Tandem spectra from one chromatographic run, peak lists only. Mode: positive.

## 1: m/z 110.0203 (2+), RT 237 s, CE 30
ProductMz,int
77.999,45
87.004,100
88.004,9
89.507,41
98.512,44
99.512,8
110.020,26
113.964,26
131.975,17
154.991,7

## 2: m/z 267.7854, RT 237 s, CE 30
ProductMz,int
143.095,34
145.049,39
193.140,50
199.394,22
202.108,100

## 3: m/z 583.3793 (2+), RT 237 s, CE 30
ProductMz,int
123.118,59
165.157,25
202.108,52
216.124,100
230.653,25
251.703,32
284.186,31
325.724,32
375.765,32
432.784,34

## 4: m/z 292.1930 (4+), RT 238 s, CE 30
ProductMz,int
123.117,79
143.095,67
193.140,28
202.109,100
216.123,25
302.197,17
587.960,17
780.463,15

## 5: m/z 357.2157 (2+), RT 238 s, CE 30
ProductMz,int
81.070,16
123.117,50
143.095,75
143.596,14
159.066,36
202.108,51
216.124,100
217.126,16
250.154,37
250.656,17

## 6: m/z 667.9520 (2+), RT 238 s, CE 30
ProductMz,int
140.370,41
146.555,40
184.171,100
202.108,66
476.318,50
485.285,51
517.362,84
617.908,65

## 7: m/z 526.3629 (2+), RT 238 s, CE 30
ProductMz,int
123.117,71
184.171,85
202.108,78
334.729,56
375.768,100
376.268,50
476.822,42
485.289,53
585.376,69
868.556,64

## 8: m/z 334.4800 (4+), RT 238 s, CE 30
ProductMz,int
142.982,19
143.095,21
170.599,17
193.138,23
202.108,100
284.685,35
302.200,17
324.221,18
345.239,19
1022.107,19

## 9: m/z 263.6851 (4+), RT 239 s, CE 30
ProductMz,int
110.933,16
123.117,100
135.969,16
143.094,70
145.050,18
193.139,83
193.641,17
202.108,77
302.199,46
345.240,25

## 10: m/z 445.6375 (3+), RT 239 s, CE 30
ProductMz,int
202.108,100
284.185,49
284.685,51
285.185,36
334.728,64
485.286,54
585.377,55
724.032,30

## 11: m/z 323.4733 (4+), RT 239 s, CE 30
ProductMz,int
140.143,24
171.126,29
193.139,35
202.109,100
214.499,23
219.376,20
285.189,32
302.200,22
309.695,19
1125.630,24

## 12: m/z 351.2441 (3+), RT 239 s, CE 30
ProductMz,int
123.118,84
124.121,18
171.128,22
193.140,63
202.107,100
284.186,27
302.196,25
335.232,18
403.272,19
406.999,24

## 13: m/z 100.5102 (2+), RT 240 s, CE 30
ProductMz,int
56.965,10
59.061,100
60.045,9
67.510,9
70.013,12
72.045,11
79.018,37
88.024,12
90.527,9
103.237,9

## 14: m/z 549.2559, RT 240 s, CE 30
ProductMz,int
102.092,100
172.114,37
273.138,32
438.257,33
457.414,38

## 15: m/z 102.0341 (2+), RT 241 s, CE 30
ProductMz,int
56.965,20
58.505,7
59.061,5
67.510,14
70.013,33
79.018,100
79.520,4
81.521,6
88.023,19
90.526,20

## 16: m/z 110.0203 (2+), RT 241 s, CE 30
ProductMz,int
77.999,44
87.004,100
88.004,8
89.507,43
98.512,45
99.512,7
110.020,28
113.964,26
131.975,16
154.991,7

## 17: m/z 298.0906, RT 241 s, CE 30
ProductMz,int
99.040,23
160.065,23
202.249,25
240.749,25
252.027,23
283.845,25
285.862,24
287.001,23
290.878,24
298.089,100

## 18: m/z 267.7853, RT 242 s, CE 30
ProductMz,int
143.095,54
145.050,26
192.410,21
193.140,74
202.109,100
245.148,26

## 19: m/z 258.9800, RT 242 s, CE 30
ProductMz,int
171.127,90
202.108,100

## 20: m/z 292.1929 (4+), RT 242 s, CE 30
ProductMz,int
123.117,69
143.094,53
154.361,23
193.139,47
202.109,100
216.124,42
302.191,31
950.841,30

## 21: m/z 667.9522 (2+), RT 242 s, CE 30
ProductMz,int
184.170,100
202.108,61
284.185,54
302.199,56
476.318,99
517.356,51
517.861,79
667.955,66
768.469,56
868.556,71

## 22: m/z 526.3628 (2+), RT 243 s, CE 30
ProductMz,int
123.117,93
184.170,40
202.108,91
284.186,51
334.730,60
375.770,91
476.316,49
485.283,45
585.380,67
868.556,100

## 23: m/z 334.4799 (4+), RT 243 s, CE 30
ProductMz,int
143.095,28
145.050,21
193.139,47
202.108,100
245.151,14
284.187,24
284.683,17
285.186,18
302.199,30
984.343,14

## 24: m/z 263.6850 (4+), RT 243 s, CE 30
ProductMz,int
123.118,100
143.094,44
193.139,76
193.641,26
202.108,86
302.199,49
585.027,21
642.240,22
728.788,23
1048.765,21

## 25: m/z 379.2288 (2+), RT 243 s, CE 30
ProductMz,int
81.040,48
81.070,42
123.117,85
165.108,66
246.134,54
260.150,53
272.169,100
694.033,51

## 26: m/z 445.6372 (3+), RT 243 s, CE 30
ProductMz,int
184.133,35
202.108,100
234.179,30
241.516,24
284.188,32
284.686,48
334.729,58
409.560,25
485.290,59
585.376,46

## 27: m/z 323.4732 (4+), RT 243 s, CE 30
ProductMz,int
171.126,27
193.140,24
202.108,100
204.366,20
216.944,19
258.172,24
284.684,22
302.198,19
662.736,18
691.076,21

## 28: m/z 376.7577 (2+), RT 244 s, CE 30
ProductMz,int
86.060,28
101.497,17
102.092,73
123.118,79
193.139,100
193.639,27
202.110,43
299.607,23
345.240,27
613.090,17

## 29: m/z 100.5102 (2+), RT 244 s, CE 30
ProductMz,int
59.061,100
60.045,10
62.792,8
63.660,8
67.510,8
79.018,40
83.013,9
88.024,16
90.256,9
153.902,8

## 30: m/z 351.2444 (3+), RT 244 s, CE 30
ProductMz,int
123.117,100
171.125,42
172.076,35
202.109,98
204.953,35
223.014,34
285.184,37
334.733,42
585.381,35
940.652,35

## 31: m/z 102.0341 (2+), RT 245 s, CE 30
ProductMz,int
56.965,21
58.505,9
61.007,4
67.510,13
70.013,31
79.018,100
81.521,6
88.023,27
90.526,20
99.531,5

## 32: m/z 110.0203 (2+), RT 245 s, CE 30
ProductMz,int
77.999,45
87.004,100
88.004,8
89.507,39
98.512,44
99.512,7
110.020,24
113.964,27
131.975,15
154.991,6

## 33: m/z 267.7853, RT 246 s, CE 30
ProductMz,int
143.095,52
143.596,11
145.050,23
162.077,11
184.134,15
193.139,71
193.641,12
202.108,100
243.148,10
245.150,19

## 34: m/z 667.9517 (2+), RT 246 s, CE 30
ProductMz,int
184.170,100
202.108,63
284.187,58
476.321,71
517.357,71
617.913,48
667.956,96
868.561,86
1151.733,68
1152.725,73

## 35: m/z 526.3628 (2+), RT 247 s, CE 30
ProductMz,int
123.118,87
184.170,86
202.108,57
302.197,38
334.730,87
375.769,100
385.272,38
485.289,61
567.363,40
868.551,59

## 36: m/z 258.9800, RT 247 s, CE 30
ProductMz,int
58.065,81
81.070,64
102.092,36
123.117,100
143.095,41
144.894,25
151.988,27
171.126,60
189.026,29
202.109,85

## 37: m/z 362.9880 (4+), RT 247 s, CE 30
ProductMz,int
193.140,70
202.108,100
400.265,45

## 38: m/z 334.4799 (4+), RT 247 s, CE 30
ProductMz,int
143.094,31
193.140,46
202.108,100
203.717,16
245.153,23
284.186,26
284.687,29
302.197,34
345.239,23
485.284,21

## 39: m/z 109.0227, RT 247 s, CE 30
ProductMz,int
42.034,18
77.001,3
77.999,34
86.007,11
87.004,100
96.010,4

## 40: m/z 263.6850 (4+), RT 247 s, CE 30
ProductMz,int
123.117,100
143.095,43
145.049,24
193.140,88
202.108,99
302.199,59
410.532,25
585.672,25
702.170,25
809.325,26

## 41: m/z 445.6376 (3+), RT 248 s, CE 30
ProductMz,int
202.109,94
234.179,25
284.186,35
284.684,40
334.729,100
335.231,30
485.283,58
585.376,60
586.380,31
768.105,24

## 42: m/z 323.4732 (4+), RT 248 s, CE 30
ProductMz,int
143.095,34
171.126,41
184.134,32
193.140,40
202.108,100
258.171,36
284.185,31
308.548,23
770.280,26
1136.180,26

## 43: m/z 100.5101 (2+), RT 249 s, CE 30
ProductMz,int
49.028,9
56.965,10
59.060,100
60.045,24
70.013,26
72.069,9
75.342,9
79.018,37
88.023,14
90.526,11

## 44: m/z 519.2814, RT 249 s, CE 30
ProductMz,int
67.292,74
102.934,82
105.705,87
136.815,97
211.171,97
392.849,100

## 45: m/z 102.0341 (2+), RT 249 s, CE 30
ProductMz,int
56.965,19
58.505,6
59.061,8
67.510,14
70.013,31
79.018,100
81.521,7
88.023,24
90.526,21
99.531,5

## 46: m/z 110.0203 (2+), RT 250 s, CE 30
ProductMz,int
77.999,40
87.004,100
87.505,6
88.004,8
89.507,38
98.512,44
99.512,7
110.020,23
113.964,24
131.975,14

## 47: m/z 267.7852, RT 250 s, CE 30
ProductMz,int
143.094,51
145.050,29
164.610,12
184.134,11
193.139,71
193.641,17
202.108,100
227.139,11
243.149,10
245.151,17

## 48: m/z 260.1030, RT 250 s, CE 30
ProductMz,int
51.973,28
58.065,55
102.091,33
123.118,48
143.095,34
156.139,100
171.128,29
202.108,39
260.103,65

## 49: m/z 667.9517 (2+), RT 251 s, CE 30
ProductMz,int
184.170,83
202.109,77
385.272,60
476.322,64
517.359,100
667.948,56
768.477,56
868.564,94
869.568,71
1151.738,79

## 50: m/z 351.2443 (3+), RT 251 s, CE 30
ProductMz,int
123.117,77
127.045,46
202.108,100
235.139,41
590.602,46

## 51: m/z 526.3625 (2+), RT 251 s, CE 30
ProductMz,int
123.117,58
184.170,43
202.108,100
333.194,40
334.732,48
375.764,81
385.271,47
713.175,46
868.555,81
893.721,42

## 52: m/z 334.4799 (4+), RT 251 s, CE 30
ProductMz,int
143.094,49
184.134,20
193.139,50
202.108,100
284.686,29
302.197,47
345.239,21
407.236,19
422.507,19
485.287,18

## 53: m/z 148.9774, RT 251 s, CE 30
ProductMz,int
108.045,24
121.028,100
126.972,53
144.983,18

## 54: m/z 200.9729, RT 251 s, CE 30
ProductMz,int
75.901,46
102.092,53
114.972,100
141.043,55
141.878,52
197.109,49

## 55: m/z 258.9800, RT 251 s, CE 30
ProductMz,int
171.126,48
202.108,100

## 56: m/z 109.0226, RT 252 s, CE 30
ProductMz,int
42.034,18
77.001,3
77.999,34
86.007,10
87.004,100
96.009,4

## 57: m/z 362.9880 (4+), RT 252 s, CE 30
ProductMz,int
202.109,100
231.387,26
284.683,58
422.446,32
427.848,32
855.404,30
1020.293,28
1312.343,34

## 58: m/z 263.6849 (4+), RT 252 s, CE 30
ProductMz,int
114.053,36
123.117,98
179.122,36
193.140,46
202.109,100
208.126,39
302.198,65
363.977,41
405.255,40
930.247,48

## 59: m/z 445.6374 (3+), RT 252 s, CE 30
ProductMz,int
184.134,21
184.171,29
202.108,100
234.179,26
234.682,21
285.187,25
334.729,43
485.288,38
585.376,52
1253.825,23

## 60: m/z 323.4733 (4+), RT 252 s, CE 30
ProductMz,int
163.014,24
171.126,27
171.627,24
184.134,26
193.081,25
202.108,100
297.259,30
778.692,24
895.828,24
951.403,26

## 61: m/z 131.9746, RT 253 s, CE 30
ProductMz,int
44.050,3
85.048,3
86.097,100
88.004,14
89.002,9
97.010,5
98.008,4
100.014,2
111.021,8

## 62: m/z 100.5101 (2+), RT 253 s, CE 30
ProductMz,int
54.267,7
55.054,9
56.728,7
59.061,100
60.045,11
79.018,28
83.013,7
84.566,6
88.024,12
191.833,8

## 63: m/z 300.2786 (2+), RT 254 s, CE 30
ProductMz,int
140.144,100
253.877,16
263.735,38
264.684,13
321.277,16
348.288,25
460.414,67
466.553,15
486.429,41
487.435,16

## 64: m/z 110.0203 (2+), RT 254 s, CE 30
ProductMz,int
77.999,43
87.004,100
88.004,8
89.507,51
98.512,53
99.512,8
110.020,40
113.964,26
131.975,16
154.991,9

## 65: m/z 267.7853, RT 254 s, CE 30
ProductMz,int
143.095,69
193.139,100
202.108,94

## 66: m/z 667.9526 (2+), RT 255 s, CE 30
ProductMz,int
184.170,99
202.108,100
285.184,54
385.274,88
476.319,75
567.361,60
667.960,59
868.560,65
869.551,51
1151.721,73

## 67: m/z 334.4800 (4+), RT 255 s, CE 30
ProductMz,int
193.139,46
202.109,100
284.185,36
302.198,37
307.449,24
527.130,32
691.169,27

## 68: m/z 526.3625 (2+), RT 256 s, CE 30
ProductMz,int
202.108,100
422.553,95
585.365,80

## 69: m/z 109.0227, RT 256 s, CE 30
ProductMz,int
42.034,19
68.994,3
77.001,3
77.999,31
86.007,9
87.004,100
96.010,4
98.014,2
107.020,2
109.023,3

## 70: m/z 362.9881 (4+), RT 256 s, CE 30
ProductMz,int
202.108,100
476.229,73
1093.880,70

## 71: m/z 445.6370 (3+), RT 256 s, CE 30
ProductMz,int
155.419,33
159.438,32
202.108,100
284.188,39
284.685,54
334.728,51
335.232,37
485.287,58
585.380,41
1019.959,36

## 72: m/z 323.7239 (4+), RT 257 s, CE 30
ProductMz,int
143.095,52
150.509,49
171.126,43
193.138,50
202.108,100
244.599,43
284.187,50
537.203,40
830.377,46

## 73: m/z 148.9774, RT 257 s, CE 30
ProductMz,int
121.029,100
126.973,29

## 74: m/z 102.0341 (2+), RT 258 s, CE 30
ProductMz,int
56.965,19
58.505,6
59.061,12
67.510,11
70.013,39
79.018,100
81.521,5
85.028,5
88.023,21
90.526,24

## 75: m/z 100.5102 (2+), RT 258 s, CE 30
ProductMz,int
46.722,6
55.018,6
55.054,8
59.061,100
60.045,9
70.013,7
73.161,6
79.018,13
88.023,7
112.561,6

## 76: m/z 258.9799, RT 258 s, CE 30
ProductMz,int
287.795,92
606.382,78
1011.896,100
1021.628,83

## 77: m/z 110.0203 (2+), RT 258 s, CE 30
ProductMz,int
77.999,42
87.004,100
88.004,7
89.507,50
98.512,56
99.512,8
110.020,44
113.964,26
131.975,15
154.991,9

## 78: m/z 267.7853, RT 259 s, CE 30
ProductMz,int
143.095,38
145.050,34
193.138,52
202.108,100

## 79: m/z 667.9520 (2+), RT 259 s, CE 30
ProductMz,int
147.201,58
184.171,98
202.108,100
285.684,63
385.267,68
417.318,79
476.315,74
500.708,68
511.703,61
519.617,63

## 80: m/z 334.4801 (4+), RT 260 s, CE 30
ProductMz,int
143.095,44
184.134,28
193.139,67
202.108,100
284.186,21
284.684,32
285.187,17
302.198,35
345.241,17
485.289,18

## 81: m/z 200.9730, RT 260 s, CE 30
ProductMz,int
102.092,79
114.972,100
154.043,93

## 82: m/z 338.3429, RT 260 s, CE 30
ProductMz,int
69.070,79
97.101,66
177.056,100
177.968,58
338.348,68

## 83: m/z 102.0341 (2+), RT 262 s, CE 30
ProductMz,int
56.965,21
58.505,8
59.061,8
61.007,8
67.510,12
70.013,41
79.018,100
81.521,9
88.023,24
90.526,25

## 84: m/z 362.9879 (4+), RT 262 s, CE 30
ProductMz,int
202.109,100
216.123,62
289.187,49
1245.877,56

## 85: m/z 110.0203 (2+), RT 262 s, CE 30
ProductMz,int
77.999,42
87.004,100
88.004,7
89.507,46
98.512,54
99.512,7
110.020,37
113.964,25
131.975,15
154.991,8

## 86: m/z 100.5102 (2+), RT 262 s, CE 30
ProductMz,int
55.184,7
59.061,100
60.045,13
61.473,7
79.018,18
93.172,6
97.118,6

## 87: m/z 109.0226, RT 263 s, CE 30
ProductMz,int
42.034,18
77.001,3
77.999,35
86.007,8
87.004,100
96.010,5

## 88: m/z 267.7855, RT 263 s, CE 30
ProductMz,int
143.094,31
145.050,21
193.139,28
202.109,100
202.130,16

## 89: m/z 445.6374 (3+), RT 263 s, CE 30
ProductMz,int
202.109,100
234.178,54
235.723,41
285.185,41
334.729,61
385.270,44
528.334,52

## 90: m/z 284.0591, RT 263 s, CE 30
ProductMz,int
173.998,21
243.035,18
261.043,100

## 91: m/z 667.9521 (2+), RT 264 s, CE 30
ProductMz,int
184.170,88
202.108,80
325.724,54
375.769,94
385.271,100
476.321,59
517.863,68
868.552,58

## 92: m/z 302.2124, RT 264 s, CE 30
ProductMz,int
82.112,4
93.553,4
263.983,7
302.213,100

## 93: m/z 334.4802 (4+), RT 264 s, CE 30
ProductMz,int
143.095,37
193.139,56
202.108,100
245.151,16
284.187,14
284.685,21
285.185,22
302.196,31
324.219,16
345.240,17

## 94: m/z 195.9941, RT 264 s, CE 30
ProductMz,int
89.060,17
110.977,16
126.972,18
136.048,15
144.071,16
153.078,100

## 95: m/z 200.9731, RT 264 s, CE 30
ProductMz,int
69.042,85
135.909,75
145.102,100
173.854,82

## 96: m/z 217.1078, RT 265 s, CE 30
ProductMz,int
50.861,17
51.763,17
76.441,19
85.483,17
88.178,17
111.045,42
117.165,23
155.071,53
217.106,100

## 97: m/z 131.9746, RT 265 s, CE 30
ProductMz,int
42.034,2
44.050,3
69.070,3
86.097,100
87.100,3
88.004,16
89.002,6
97.009,5
111.020,6
112.018,3

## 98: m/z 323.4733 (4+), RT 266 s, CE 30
ProductMz,int
143.094,35
150.999,35
171.126,46
202.109,100
302.300,31
308.018,33
334.728,56
356.117,35
456.191,35
560.557,32

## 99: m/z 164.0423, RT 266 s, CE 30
ProductMz,int
109.052,16
113.964,32
118.024,43
126.917,18
127.029,35
132.022,21
141.026,100
150.019,98
150.032,63

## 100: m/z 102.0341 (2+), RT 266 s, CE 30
ProductMz,int
56.965,20
58.505,8
59.061,10
67.510,11
70.013,31
79.018,100
81.521,9
88.023,22
90.526,27
102.034,6

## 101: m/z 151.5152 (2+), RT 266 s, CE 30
ProductMz,int
79.056,36
92.386,34
105.176,36
114.972,39
128.019,45
165.043,100
184.778,35

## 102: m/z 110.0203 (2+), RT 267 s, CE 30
ProductMz,int
77.999,43
87.004,100
88.004,7
89.507,47
98.512,54
99.512,7
110.020,37
113.964,25
131.975,15
154.991,8

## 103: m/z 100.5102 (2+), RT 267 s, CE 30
ProductMz,int
45.508,9
55.055,9
56.424,7
59.061,100
60.045,14
72.460,10
79.018,37
129.378,9
152.407,9

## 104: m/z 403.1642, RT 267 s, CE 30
ProductMz,int
60.784,18
68.220,22
70.208,17
77.350,19
88.411,17
112.821,19
142.834,20
188.797,20
197.339,17
403.165,100

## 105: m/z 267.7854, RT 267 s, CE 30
ProductMz,int
143.095,92
150.365,34
184.136,42
193.140,85
202.109,100
244.043,40
244.810,40

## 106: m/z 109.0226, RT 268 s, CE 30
ProductMz,int
42.034,18
77.001,4
77.999,35
86.007,9
87.004,100
96.010,4

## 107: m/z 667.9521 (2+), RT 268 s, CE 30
ProductMz,int
184.170,85
202.108,75
277.139,69
385.271,100
476.319,73
485.288,91
567.374,69
665.695,59
868.560,88
1017.553,62

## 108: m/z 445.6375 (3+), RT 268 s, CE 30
ProductMz,int
164.625,33
197.322,32
202.109,100
218.633,31
221.524,39
334.729,67
662.349,34
844.666,34

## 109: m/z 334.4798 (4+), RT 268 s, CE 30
ProductMz,int
143.095,40
184.134,15
193.139,55
202.108,100
284.186,19
284.685,20
285.184,15
302.198,28
345.239,14
585.377,15

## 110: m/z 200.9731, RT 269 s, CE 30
ProductMz,int
50.943,68
99.939,61
102.092,86
111.921,63
114.972,100
145.051,97
149.100,72
154.043,91
155.974,74
163.844,63

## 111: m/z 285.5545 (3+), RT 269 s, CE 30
ProductMz,int
102.092,100
123.117,92
145.049,31
193.140,22
202.108,48
236.194,45
270.280,47
302.197,25
388.307,67
389.313,17

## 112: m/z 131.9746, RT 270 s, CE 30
ProductMz,int
42.034,4
69.070,3
84.045,3
86.097,100
87.100,4
88.004,19
89.002,7
97.009,5
111.021,6
112.018,3

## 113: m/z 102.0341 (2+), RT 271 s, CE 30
ProductMz,int
56.965,25
58.505,8
59.061,8
67.510,15
70.013,39
79.018,100
81.521,9
85.029,5
88.023,25
90.526,31

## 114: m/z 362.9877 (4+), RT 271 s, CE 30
ProductMz,int
202.109,100
211.164,78
264.407,74
282.251,81
493.989,79
784.642,73

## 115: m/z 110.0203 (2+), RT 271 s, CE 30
ProductMz,int
77.999,41
87.004,100
88.004,7
89.507,47
98.512,54
99.512,7
110.020,36
113.964,25
131.975,15
154.991,7

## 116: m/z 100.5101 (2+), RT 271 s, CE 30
ProductMz,int
55.018,8
56.965,8
59.061,100
60.045,17
67.511,7
79.018,25
88.023,12
104.970,7
150.449,6
151.933,7

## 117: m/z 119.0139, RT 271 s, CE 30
ProductMz,int
58.065,7
59.073,16
72.081,100
95.059,5

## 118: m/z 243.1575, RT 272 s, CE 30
ProductMz,int
50.447,8
51.407,7
52.718,7
75.075,6
92.893,7
114.232,7
200.526,7
243.157,100

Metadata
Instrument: Thermo Orbitrap Exploris 120
This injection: material: sterilized milk culture; strain: isolate BR2; group: thermophile; treatment: thermophilic isolate inoculated, 55 C for 48 hours; method: positive ion mode; chromatography: Reversed phase; ACQUITY UPLC HSS T3 (150 x 2.1mm,1.8um)
Project: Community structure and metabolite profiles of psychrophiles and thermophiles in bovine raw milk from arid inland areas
